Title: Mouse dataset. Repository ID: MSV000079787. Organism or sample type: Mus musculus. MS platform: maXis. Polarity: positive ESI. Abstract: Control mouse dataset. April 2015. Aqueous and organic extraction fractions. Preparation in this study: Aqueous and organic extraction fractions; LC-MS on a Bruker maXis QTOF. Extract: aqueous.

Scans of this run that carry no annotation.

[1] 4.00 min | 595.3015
strong (>30%): 169.096 201.123 282.182 371.228
medium (5-30%): 110.068 120.081 129.101 136.074 141.101 153.063 155.084 157.133 183.149 187.105 203.140 227.105 229.118 254.186 263.141 308.156 326.171 397.207

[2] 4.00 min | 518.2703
strong (>30%): 110.070 120.080 129.100 136.077 155.081 183.114 206.118 220.132 227.100 374.178
medium (5-30%): 102.052 133.058 159.092 173.127 185.090 186.124 187.104 198.089 204.135 215.140 244.133 255.150

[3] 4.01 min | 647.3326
strong (>30%): 102.052 110.072 120.079 129.103 136.077 147.114 169.132 183.149 195.078 201.120 207.111 211.144 217.088 370.165
medium (5-30%): 187.107 203.103 213.118 215.140 217.141 230.117 260.090 389.221

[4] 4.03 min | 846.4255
strong (>30%): 129.104 136.073 199.181 244.089 258.107 844.505 846.435
medium (5-30%): 120.083 141.064 147.113 169.130 173.125 229.155 357.171 373.220 402.217 415.146 419.168 600.274 699.325 843.945 844.353

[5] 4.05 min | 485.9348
strong (>30%): 120.080 129.101 130.085 142.087 147.112 177.101 187.075 187.107 199.106 201.123 227.102 260.195
medium (5-30%): 110.070 136.073 183.149 185.129 197.126 201.085 229.117 314.169 396.222 441.198

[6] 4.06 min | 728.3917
strong (>30%): 110.073 129.100 141.100 175.116 187.140 201.122 230.118 260.199 401.117 470.181 728.395
medium (5-30%): 147.112 169.099 215.136 240.096 242.112 268.166 272.163 355.167 396.165 441.203 726.816

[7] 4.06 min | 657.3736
strong (>30%): 120.081 129.102 136.074 147.077 147.115 155.081 173.125 189.087 200.139 213.083 228.135 241.119 300.151 327.162 328.164 351.201 361.197 372.169 398.241 509.223 545.262 608.290

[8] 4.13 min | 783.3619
strong (>30%): 129.101 244.130 783.361
medium (5-30%): 116.068 166.085 187.110 209.089 213.085 226.117 229.133 245.132 262.139 284.132 344.125 409.200 454.225 530.182 569.251 615.277 631.303 643.246 764.377

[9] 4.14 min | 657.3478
strong (>30%): 120.079 129.101 155.082 172.107 173.129 187.106 201.122 204.135 615.276 655.300
medium (5-30%): 147.076 154.096 183.079 215.141 242.185 268.165 317.218 329.151 335.133 474.199 616.279 655.804

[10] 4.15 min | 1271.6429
strong (>30%): 757.406 1271.643
medium (5-30%): 326.173 343.197 454.230 515.245 525.270 609.292 637.297 725.383 739.402 758.409 840.407 841.404 885.470 968.470 1022.509 1039.499 1040.500 1140.552 1253.635 1254.657

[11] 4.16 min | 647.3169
strong (>30%): 110.071 120.080 129.101 136.074 155.077 171.112 173.096 174.056 183.148 201.123 213.118 233.148 402.166 454.228
medium (5-30%): 102.051 184.108 199.109 242.148 244.164 326.170 440.219 531.754

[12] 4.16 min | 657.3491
strong (>30%): 615.277 616.284
medium (5-30%): 129.100 130.108 136.073 154.095 163.059 169.134 172.108 173.127 186.085 204.133 221.093 329.146 335.135 452.212 474.198 475.203 598.761 631.244 655.300 655.798
